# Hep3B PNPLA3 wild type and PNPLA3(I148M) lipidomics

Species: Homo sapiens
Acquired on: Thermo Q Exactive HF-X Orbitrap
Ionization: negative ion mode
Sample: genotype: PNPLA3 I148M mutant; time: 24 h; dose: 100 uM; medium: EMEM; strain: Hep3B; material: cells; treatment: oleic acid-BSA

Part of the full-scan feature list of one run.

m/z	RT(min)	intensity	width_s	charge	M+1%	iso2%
840.620	10.50	7.4e4	7	-	-	-
220.877	10.50	5.1e4	6	-	-	-
909.508	10.51	3.1e5	9	1	57	-
849.565	10.51	2.0e5	9	-	-	-
727.600	10.51	2.0e5	13	-	-	-
903.492	10.51	1.9e5	12	1	72	-
824.625	10.51	1.6e5	7	-	-	-
971.478	10.51	1.0e5	9	-	-	-
795.635	10.53	2.0e5	59	-	-	-
425.400	10.53	1.6e5	16	-	-	-
744.596	10.53	9.4e4	5	-	-	-
280.983	10.53	7.1e4	18	-	-	-
701.584	10.54	3.2e5	16	-	-	-
785.516	10.54	3.1e5	11	-	-	-
795.587	10.54	2.5e5	20	1	46	-
773.919	10.54	1.9e5	5	-	-	-
762.533	10.56	3.4e5	6	-	-	-
214.528	10.56	2.7e5	19	-	-	-
897.550	10.59	2.9e5	10	1	66	-
302.832	10.59	1.5e5	13	-	-	-
754.576	10.59	1.4e5	9	-	-	-
702.587	10.59	1.3e5	23	-	-	-
767.301	10.59	1.3e5	10	-	-	-
747.180	10.60	3.4e5	10	2	69	-
742.634	10.60	2.1e5	13	-	-	-
738.541	10.60	1.5e5	9	-	-	-
244.985	10.60	1.4e5	149	-	-	-
344.979	10.60	8.6e4	11	-	-	-
1588.113	10.62	1.0e5	14	-	-	-
831.528	10.63	1.8e5	12	-	-	-
747.930	10.65	3.3e5	10	1	54	-
737.537	10.65	2.9e5	10	-	-	-
861.545	10.65	2.4e5	12	1	62	-
214.524	10.65	2.3e5	5	-	-	-
764.555	10.65	1.8e5	9	-	-	-
772.514	10.66	2.6e5	8	-	-	-
688.495	10.66	1.4e5	8	-	-	-
700.492	10.68	1.5e5	12	-	-	-
820.571	10.68	1.4e5	15	-	-	-
534.489	10.69	2.5e5	10	1	51	-
945.511	10.71	1.9e5	13	-	-	-
1586.104	10.71	1.1e5	8	-	-	-
236.105	10.71	9.9e4	10	-	-	-
473.282	10.74	3.4e5	15	-	-	-
597.485	10.74	9.9e4	4	-	-	-
860.587	10.74	7.2e4	3	-	-	-
212.881	10.74	6.2e4	4	-	-	-
228.905	10.74	5.3e4	7	-	-	-
1555.130	10.74	4.9e4	4	-	-	-
843.593	10.75	2.5e5	5	1	70	-
918.548	10.75	1.9e5	12	1	58	-
489.278	10.75	6.5e4	5	-	-	-
1485.204	10.76	7.1e4	6	1	95	-
720.590	10.78	2.4e5	10	-	-	-
264.934	10.78	2.2e5	10	-	-	-
977.766	10.78	1.2e5	4	-	-	-
210.883	10.78	1.1e5	13	-	-	-
250.964	10.78	1.0e5	9	-	-	-
823.545	10.78	1.0e5	7	-	-	-
1553.123	10.78	9.3e4	8	-	-	-
421.226	10.78	8.8e4	7	-	-	-
722.586	10.78	7.9e4	11	-	-	-
204.970	10.78	7.4e4	9	-	-	-
271.228	10.78	7.4e4	11	-	-	-
304.914	10.78	5.7e4	6	-	-	-
495.478	10.78	5.6e4	12	-	-	-
269.212	10.78	5.6e4	8	-	-	-
309.172	10.78	4.0e4	11	-	-	-
859.534	10.80	3.1e5	13	1	48	-
796.514	10.80	2.9e5	8	-	-	-
439.415	10.80	1.8e5	35	1	32	-
433.329	10.80	1.7e5	4	-	-	-
732.625	10.80	1.7e5	16	-	-	-
242.943	10.80	1.7e5	19	-	-	-
1070.684	10.80	1.6e5	6	1	71	-
329.233	10.80	1.4e5	8	-	-	-
849.565	10.80	1.3e5	5	-	-	-
411.384	10.80	1.2e5	30	-	-	-
384.935	10.80	9.8e4	7	-	-	-
529.280	10.80	7.3e4	5	-	-	-
222.878	10.80	7.3e4	17	-	-	-
730.581	10.80	6.9e4	11	-	-	-
795.681	10.80	6.8e4	9	-	-	-
256.955	10.80	6.8e4	6	-	-	-
701.616	10.80	5.6e4	7	-	-	-
722.616	10.81	2.5e5	13	1	65	-
297.153	10.81	1.9e5	7	-	-	-
214.525	10.81	1.8e5	6	-	-	-
267.010	10.81	1.6e5	8	-	-	-
553.337	10.81	1.3e5	6	-	-	-
743.595	10.81	1.3e5	11	-	-	-
242.176	10.81	1.2e5	14	-	-	-
1453.098	10.81	1.2e5	7	-	-	-
517.263	10.81	1.2e5	5	-	-	-
699.617	10.81	1.2e5	12	-	-	-
579.313	10.81	1.1e5	5	-	-	-
226.966	10.81	1.0e5	5	-	-	-
720.498	10.81	9.3e4	4	-	-	-
316.947	10.81	8.7e4	6	-	-	-
484.445	10.81	7.0e4	6	-	-	-
